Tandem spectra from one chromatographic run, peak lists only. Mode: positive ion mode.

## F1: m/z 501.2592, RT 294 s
# TALL, over 40%
501.259
# MEDIUM, 10 to 40%
445.191
# SHORT, up to 10%
95.083, 147.114, 177.108, 188.095, 215.043, 261.110, 308.094, 309.147, 315.061, 327.139, 343.129, 345.140, 371.125, 399.188, 401.203, 402.210, 427.191, 428.193, 433.195, 446.209, 447.173, 451.204, 461.233, 485.339, 499.278, 499.372

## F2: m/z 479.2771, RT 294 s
# TALL, over 40%
219.005, 349.141, 479.277
# MEDIUM, 10 to 40%
133.083, 136.996, 193.061, 237.016, 275.065, 293.077, 350.145, 405.208, 423.217, 465.381, 477.317
# SHORT, up to 10%
89.055, 99.111, 113.129, 177.109, 191.010, 195.116, 249.125, 276.071, 283.174, 315.295, 406.208, 421.351, 424.221, 466.381

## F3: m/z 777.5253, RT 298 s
# TALL, over 40%
355.282, 445.234
# MEDIUM, 10 to 40%
356.287, 446.234
# SHORT, up to 10%
357.290, 389.169, 447.239

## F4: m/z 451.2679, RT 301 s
# TALL, over 40%
451.267
# SHORT, up to 10%
92.054, 95.045, 109.098, 129.048, 133.086, 139.067, 171.103, 173.074, 181.047, 206.205, 207.172, 239.142, 247.105, 251.185, 266.142, 299.694, 304.151, 395.206, 403.346, 413.310, 416.264, 431.312, 435.370, 449.256, 449.294, 449.324, 449.757

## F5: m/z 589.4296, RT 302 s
# TALL, over 40%
589.429
# SHORT, up to 10%
158.985, 221.227, 255.217, 297.166, 362.724, 378.172, 395.363, 409.348, 410.348, 411.358, 413.380, 427.285, 427.349, 509.410, 551.328, 552.335, 557.445, 586.056, 586.859, 587.049, 587.310, 587.368, 587.397

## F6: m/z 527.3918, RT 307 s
# TALL, over 40%
527.393
# MEDIUM, 10 to 40%
509.408
# SHORT, up to 10%
89.055, 125.119, 203.175, 245.035, 263.200, 271.262, 327.183, 329.205, 337.256, 351.752, 353.279, 363.219, 367.219, 373.279, 387.256, 409.296, 413.264, 488.313, 507.371, 510.401, 524.329, 524.413, 524.842, 525.278, 525.363, 525.435

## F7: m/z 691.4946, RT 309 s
# TALL, over 40%
691.499
# SHORT, up to 10%
142.085, 169.963, 184.043, 197.130, 205.171, 211.085, 221.071, 231.167, 240.093, 271.161, 289.190, 337.094, 362.153, 365.135, 407.249, 415.241, 426.185, 451.817, 461.199, 468.293, 652.367, 653.152, 688.457, 688.497, 689.414, 689.467, 689.734

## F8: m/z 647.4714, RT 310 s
# TALL, over 40%
337.103, 647.472
# MEDIUM, 10 to 40%
338.103, 645.421
# SHORT, up to 10%
107.080, 109.099, 131.970, 137.102, 182.121, 195.099, 203.161, 218.121, 237.151, 267.195, 313.278, 330.240, 336.258, 337.156, 365.133, 380.744, 392.302, 439.367, 496.270, 582.429, 627.514, 643.446, 644.007, 645.906

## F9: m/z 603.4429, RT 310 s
# TALL, over 40%
603.445
# MEDIUM, 10 to 40%
601.377
# SHORT, up to 10%
89.056, 109.096, 189.168, 224.001, 227.174, 261.102, 303.161, 311.180, 365.051, 365.132, 365.278, 366.145, 434.236, 435.223, 496.278, 524.314, 542.385, 546.325, 556.651, 560.401, 567.331, 582.479, 584.428, 600.405, 600.945, 601.429

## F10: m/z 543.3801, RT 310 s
# TALL, over 40%
117.086, 118.092, 157.100, 157.123, 175.131, 176.137, 337.105, 483.335, 541.360, 543.385
# MEDIUM, 10 to 40%
89.057, 95.082, 119.048, 141.093, 159.116, 182.185, 206.138, 232.090, 251.177, 281.045, 427.379, 465.334, 466.399, 525.354, 528.368, 537.365, 540.855, 541.233

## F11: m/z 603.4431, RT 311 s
# TALL, over 40%
603.443
# MEDIUM, 10 to 40%
601.408
# SHORT, up to 10%
118.097, 129.053, 157.075, 235.945, 265.168, 283.263, 300.144, 341.193, 356.262, 365.135, 367.355, 391.285, 391.396, 395.319, 401.321, 416.313, 425.333, 425.390, 477.778, 511.322, 532.336, 562.851, 564.254, 586.362, 600.396, 600.491

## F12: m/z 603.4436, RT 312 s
# TALL, over 40%
603.445
# MEDIUM, 10 to 40%
601.415
# SHORT, up to 10%
137.130, 145.078, 145.099, 151.147, 184.102, 193.107, 203.004, 205.026, 206.200, 261.105, 262.126, 290.144, 298.130, 306.904, 337.113, 363.240, 365.134, 366.142, 402.347, 425.348, 443.382, 503.338, 538.304, 587.453, 600.300, 600.472

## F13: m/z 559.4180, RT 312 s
# TALL, over 40%
559.417
# SHORT, up to 10%
101.063, 117.086, 133.083, 171.112, 192.070, 200.969, 237.231, 249.183, 251.075, 252.198, 261.084, 284.271, 292.231, 309.213, 337.103, 363.246, 367.179, 436.087, 475.187, 477.183, 540.445, 556.356, 556.387, 556.895, 557.354, 557.402, 557.690

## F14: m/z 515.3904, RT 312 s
# TALL, over 40%
515.389
# MEDIUM, 10 to 40%
513.359
# SHORT, up to 10%
109.096, 135.043, 136.046, 140.160, 142.939, 144.934, 173.079, 177.109, 183.159, 201.103, 215.123, 215.189, 278.207, 279.236, 281.243, 293.171, 311.150, 312.189, 325.122, 397.274, 425.340, 428.302, 495.334, 496.366, 501.253, 512.339

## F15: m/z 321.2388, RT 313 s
# TALL, over 40%
321.241
# MEDIUM, 10 to 40%
297.892
# SHORT, up to 10%
105.065, 107.084, 142.074, 149.092, 150.129, 161.958, 169.125, 235.131, 235.210, 239.877, 274.137, 276.243, 277.225, 319.003, 319.254, 319.302

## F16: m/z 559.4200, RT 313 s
# TALL, over 40%
559.415
# MEDIUM, 10 to 40%
557.340
# SHORT, up to 10%
89.055, 115.944, 125.130, 126.058, 149.055, 163.082, 210.114, 223.067, 235.093, 237.111, 261.137, 265.141, 281.234, 320.184, 327.165, 328.165, 474.997, 507.390, 513.354, 517.342, 538.386, 543.390, 556.359, 556.396, 556.906, 557.407

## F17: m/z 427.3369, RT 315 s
# TALL, over 40%
427.340
# MEDIUM, 10 to 40%
151.094, 347.319, 411.356
# SHORT, up to 10%
85.095, 89.051, 107.068, 119.086, 133.090, 135.118, 161.131, 179.139, 187.145, 195.059, 229.157, 269.229, 271.212, 309.258, 311.116, 329.290, 348.322, 354.128, 393.339, 409.365, 411.319, 412.369, 425.317, 425.370

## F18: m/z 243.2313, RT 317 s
# TALL, over 40%
243.229
# MEDIUM, 10 to 40%
89.056, 103.068, 125.090, 149.135, 205.188
# SHORT, up to 10%
75.040, 83.082, 85.095, 86.096, 99.114, 109.097, 117.085, 121.085, 131.090, 139.096, 139.119, 145.118, 150.090, 154.129, 167.101, 173.134, 178.112, 185.150, 202.185

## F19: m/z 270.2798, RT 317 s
# TALL, over 40%
270.280
# SHORT, up to 10%
101.078, 173.974, 200.174, 225.216, 247.018

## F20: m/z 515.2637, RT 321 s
# TALL, over 40%
515.261
# MEDIUM, 10 to 40%
513.354
# SHORT, up to 10%
151.046, 151.074, 162.856, 173.068, 177.111, 236.197, 286.194, 289.855, 292.078, 305.224, 307.099, 327.266, 357.150, 371.253, 373.240, 379.282, 386.177, 415.223, 435.376, 435.409, 436.370, 455.302, 467.330, 484.801, 497.391, 511.845

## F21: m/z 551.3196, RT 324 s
# TALL, over 40%
551.319
# MEDIUM, 10 to 40%
549.305
# SHORT, up to 10%
155.105, 181.120, 193.141, 221.083, 237.121, 269.156, 297.098, 298.341, 314.993, 333.247, 337.094, 348.205, 355.069, 412.232, 421.195, 449.249, 450.258, 457.263, 477.244, 478.254, 491.301, 495.251, 533.387, 548.048, 548.358, 548.409

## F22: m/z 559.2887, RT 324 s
# TALL, over 40%
559.287
# MEDIUM, 10 to 40%
557.392
# SHORT, up to 10%
81.027, 87.056, 117.087, 141.054, 158.983, 163.072, 169.094, 185.128, 191.118, 200.125, 217.100, 217.160, 237.107, 263.128, 293.025, 347.259, 348.267, 358.246, 423.289, 439.358, 479.341, 479.395, 539.426, 540.427, 557.332, 557.488

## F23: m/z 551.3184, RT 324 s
# TALL, over 40%
551.320
# SHORT, up to 10%
133.968, 144.073, 199.192, 233.076, 241.103, 259.137, 265.168, 287.176, 303.245, 337.103, 356.071, 363.083, 393.194, 394.190, 399.374, 421.174, 449.252, 451.273, 477.257, 477.874, 495.265, 495.302, 531.363, 548.061, 548.617, 549.304, 549.379

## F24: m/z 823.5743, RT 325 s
# TALL, over 40%
823.573
# SHORT, up to 10%
157.118, 159.141, 178.110, 317.165, 337.102, 384.248, 387.179, 426.079, 464.316, 483.372, 489.315, 497.098, 507.395, 511.307, 582.365, 615.892, 738.468, 776.993, 819.480, 819.590, 819.987, 820.501, 820.582, 820.993, 821.502, 821.540, 821.656

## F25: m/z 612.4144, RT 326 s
# TALL, over 40%
612.414
# SHORT, up to 10%
154.092, 169.086, 197.108, 205.121, 252.164, 266.986, 283.264, 298.275, 302.709, 317.173, 319.194, 337.099, 337.167, 371.106, 372.101, 411.369, 441.338, 536.421, 541.485, 545.262, 555.221, 609.334, 609.401, 609.831, 609.949, 610.039, 610.423

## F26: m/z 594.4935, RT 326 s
# TALL, over 40%
145.121, 233.175, 592.388
# MEDIUM, 10 to 40%
108.080, 117.089, 146.113, 149.092, 175.132, 188.102, 217.179, 248.088, 281.173, 337.101, 350.270, 373.215, 383.377, 416.231, 429.372, 470.260, 531.199, 557.440, 561.362, 574.400, 591.298, 591.385, 592.338, 592.452, 594.502

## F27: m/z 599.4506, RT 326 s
# TALL, over 40%
599.445
# MEDIUM, 10 to 40%
133.084, 175.128, 185.121, 186.121, 215.140, 244.168, 273.178, 365.131, 447.296, 483.361, 517.338, 563.384, 596.419, 597.395, 597.434
# SHORT, up to 10%
108.082, 115.074, 117.088, 164.106, 227.193, 262.198, 309.217, 331.224, 371.241, 433.331, 457.357, 562.876

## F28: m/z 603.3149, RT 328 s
# TALL, over 40%
603.315
# SHORT, up to 10%
115.074, 117.089, 175.130, 186.121, 233.174, 244.166, 261.102, 273.181, 365.135, 483.362, 505.328, 523.416, 600.402, 601.389, 601.427

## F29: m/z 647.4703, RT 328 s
# TALL, over 40%
647.471
# MEDIUM, 10 to 40%
337.105
# SHORT, up to 10%
124.090, 177.109, 187.065, 309.688, 317.166, 338.108, 527.391, 644.448, 645.243, 645.403, 645.467, 645.583

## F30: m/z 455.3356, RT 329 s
# TALL, over 40%
455.336
# MEDIUM, 10 to 40%
437.340
# SHORT, up to 10%
87.038, 95.079, 99.077, 111.039, 133.096, 147.109, 153.053, 159.023, 171.003, 179.075, 191.146, 205.116, 208.138, 224.102, 251.143, 252.937, 295.238, 324.110, 416.307, 419.336, 434.320, 438.351, 439.326, 451.051, 452.327, 453.339

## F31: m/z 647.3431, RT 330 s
# TALL, over 40%
337.106, 647.342
# SHORT, up to 10%
117.088, 123.039, 133.086, 203.097, 249.195, 267.014, 298.243, 337.046, 338.055, 338.112, 527.387, 527.421, 528.381, 567.449, 644.030, 644.461, 645.396, 645.438, 645.466, 645.514

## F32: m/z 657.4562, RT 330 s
# TALL, over 40%
657.454
# SHORT, up to 10%
146.093, 183.060, 189.114, 223.093, 234.825, 261.111, 300.285, 310.285, 322.281, 334.166, 337.100, 338.091, 341.157, 342.235, 385.229, 427.518, 447.352, 506.345, 578.312, 638.486, 638.529, 643.291, 648.938, 654.440, 654.955, 655.292, 655.418

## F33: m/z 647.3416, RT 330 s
# TALL, over 40%
337.105, 647.341
# SHORT, up to 10%
177.112, 303.202, 309.290, 338.111, 527.375, 528.397, 644.468, 645.352, 645.404, 645.446

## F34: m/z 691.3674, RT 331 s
# TALL, over 40%
691.367
# SHORT, up to 10%
95.069, 123.036, 131.158, 189.113, 210.081, 228.071, 246.153, 287.149, 349.178, 365.135, 367.071, 433.222, 438.721, 452.379, 455.384, 534.311, 571.326, 571.412, 572.418, 611.398, 617.828, 637.366, 647.452, 687.497, 687.926, 688.510, 689.429

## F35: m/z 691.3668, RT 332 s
# TALL, over 40%
691.365
# SHORT, up to 10%
93.076, 135.117, 164.100, 183.114, 209.160, 254.141, 279.117, 285.287, 297.053, 365.146, 365.259, 547.089, 571.423, 575.417, 591.427, 593.345, 597.465, 611.466, 612.487, 628.146, 688.076, 688.446, 688.497, 689.260, 689.415, 689.476, 689.783

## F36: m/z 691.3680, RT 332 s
# TALL, over 40%
691.367
# SHORT, up to 10%
149.129, 189.122, 217.098, 218.101, 237.163, 247.178, 267.008, 277.194, 284.169, 337.108, 359.220, 366.138, 387.005, 433.297, 492.288, 499.275, 571.427, 572.431, 611.397, 687.436, 687.923, 688.421, 688.468, 688.521, 688.790, 689.400, 689.482

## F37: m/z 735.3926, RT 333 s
# TALL, over 40%
735.392
# SHORT, up to 10%
125.054, 177.118, 189.141, 193.086, 261.106, 280.272, 337.104, 350.213, 365.137, 393.321, 436.790, 474.412, 615.450, 616.447, 634.478, 655.506, 662.393, 670.223, 707.494, 730.792, 731.481, 731.529, 732.456, 732.525, 732.568, 733.505, 733.534

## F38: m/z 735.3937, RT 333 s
# TALL, over 40%
735.395
# SHORT, up to 10%
228.144, 235.102, 247.825, 261.109, 267.173, 271.164, 337.107, 338.103, 360.250, 393.190, 421.232, 423.311, 448.198, 474.272, 535.425, 554.870, 615.445, 655.515, 682.561, 692.029, 717.377, 731.500, 732.498, 732.540, 733.135, 733.448, 733.513

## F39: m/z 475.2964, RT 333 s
# TALL, over 40%
251.043, 307.105, 363.170, 364.174, 419.238, 475.302
# MEDIUM, 10 to 40%
313.268, 420.242, 455.374, 456.374, 473.313
# SHORT, up to 10%
134.098, 139.109, 140.111, 143.106, 184.116, 195.099, 221.224, 239.230, 253.199, 260.224, 308.101, 310.316, 401.386, 428.293, 428.349, 457.371, 472.309

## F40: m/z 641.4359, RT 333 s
# TALL, over 40%
641.434
# SHORT, up to 10%
87.045, 171.018, 237.150, 249.069, 284.268, 293.125, 299.974, 325.199, 337.103, 338.105, 371.186, 391.309, 427.356, 438.794, 465.377, 503.763, 505.342, 542.330, 605.247, 621.521, 623.575, 638.377, 638.446, 639.371, 639.418, 639.468, 639.604

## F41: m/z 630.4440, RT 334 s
# TALL, over 40%
117.088, 186.123, 215.144, 244.163
# MEDIUM, 10 to 40%
81.026, 87.041, 99.076, 101.093, 157.100, 157.121, 175.132, 242.191, 270.707, 273.189, 313.195, 389.246, 439.360, 443.349, 447.294, 627.427, 628.449
# SHORT, up to 10%
118.087, 133.083, 190.122, 191.178, 425.338, 425.372, 505.344

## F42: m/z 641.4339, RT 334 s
# TALL, over 40%
641.430
# SHORT, up to 10%
81.028, 115.070, 117.084, 157.104, 166.098, 171.116, 177.118, 207.178, 244.165, 254.183, 283.223, 298.281, 301.084, 302.212, 311.167, 325.209, 337.107, 338.100, 339.152, 397.720, 423.347, 506.356, 639.345, 639.412, 639.448, 639.496, 639.870

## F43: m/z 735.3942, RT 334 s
# TALL, over 40%
735.392
# SHORT, up to 10%
161.130, 189.093, 261.091, 273.189, 337.105, 349.276, 365.127, 378.356, 395.325, 395.366, 420.333, 495.315, 563.379, 615.438, 616.370, 617.468, 690.505, 719.457, 729.013, 731.469, 731.516, 732.460, 732.526, 732.574, 733.475, 733.516, 733.566

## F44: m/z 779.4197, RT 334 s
# TALL, over 40%
779.422
# SHORT, up to 10%
117.089, 175.136, 206.135, 207.128, 233.174, 267.182, 292.273, 298.173, 313.698, 320.147, 337.101, 372.099, 455.249, 467.309, 496.324, 525.846, 546.365, 551.411, 554.374, 758.518, 775.549, 776.492, 776.536, 776.581, 777.400, 777.488, 777.597

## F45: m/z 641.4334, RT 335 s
# TALL, over 40%
641.433
# MEDIUM, 10 to 40%
325.197, 639.438
# SHORT, up to 10%
137.103, 151.111, 175.130, 186.123, 207.178, 215.142, 217.123, 267.125, 325.259, 337.113, 349.261, 369.259, 391.290, 404.396, 405.324, 409.773, 535.031, 563.380, 591.148, 603.425, 638.383, 638.462, 639.349, 639.389, 639.607

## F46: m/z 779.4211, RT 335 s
# TALL, over 40%
779.423
# MEDIUM, 10 to 40%
775.499, 775.560, 777.552
# SHORT, up to 10%
103.070, 117.087, 210.141, 223.105, 226.116, 273.184, 281.127, 297.265, 315.091, 337.105, 342.779, 366.140, 367.154, 371.180, 380.251, 409.268, 465.335, 495.824, 496.837, 574.394, 634.431, 659.467, 678.481, 776.547

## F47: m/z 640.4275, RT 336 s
# TALL, over 40%
640.423
# MEDIUM, 10 to 40%
325.187, 337.111, 637.358, 637.421, 638.427, 638.626
# SHORT, up to 10%
107.079, 138.000, 149.058, 157.113, 215.140, 235.162, 244.167, 247.829, 281.166, 284.087, 302.710, 311.296, 323.147, 323.199, 338.113, 365.136, 503.327, 560.199, 618.872, 637.649, 638.385

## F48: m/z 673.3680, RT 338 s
# TALL, over 40%
670.455, 670.953, 673.371
# MEDIUM, 10 to 40%
337.111, 365.138, 407.201, 637.685, 671.376, 671.454
# SHORT, up to 10%
153.053, 178.031, 286.267, 305.160, 324.233, 325.225, 329.868, 362.087, 401.304, 409.333, 426.340, 505.349, 632.869, 653.539, 669.436, 670.536, 671.099, 671.329, 671.633

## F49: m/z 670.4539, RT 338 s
# TALL, over 40%
670.455
# MEDIUM, 10 to 40%
117.092, 231.137, 275.164, 365.127, 407.204, 529.364, 620.461, 666.627, 667.463, 667.776, 667.863, 668.124, 668.802
# SHORT, up to 10%
132.105, 149.088, 184.110, 285.231, 315.221, 318.133, 350.279, 416.229, 440.331, 450.376, 467.333, 469.333, 569.063, 668.431

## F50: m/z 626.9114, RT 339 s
# TALL, over 40%
623.032, 624.034, 626.913
# SHORT, up to 10%
108.082, 224.112, 229.144, 245.959, 273.180, 276.992, 337.109, 361.021, 365.138, 372.102, 399.306, 445.141, 477.001, 478.069, 550.345, 604.926, 622.016, 622.069, 623.427, 623.473, 623.935, 624.103, 624.375, 624.439, 625.026

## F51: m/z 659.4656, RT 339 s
# TALL, over 40%
81.026, 101.098, 117.088, 175.134, 215.145, 244.167, 273.182, 656.456, 657.455, 657.492, 659.471
# MEDIUM, 10 to 40%
166.103, 186.121, 215.169, 233.176, 271.149, 294.206, 325.226, 338.133, 435.198, 447.296, 496.335, 507.279, 545.362, 623.416, 640.342, 656.553, 656.927

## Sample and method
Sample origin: Homo sapiens
Instrument: maXis
Material: skin
Clinical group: healthy
Project: DrugMetabolism
Tags: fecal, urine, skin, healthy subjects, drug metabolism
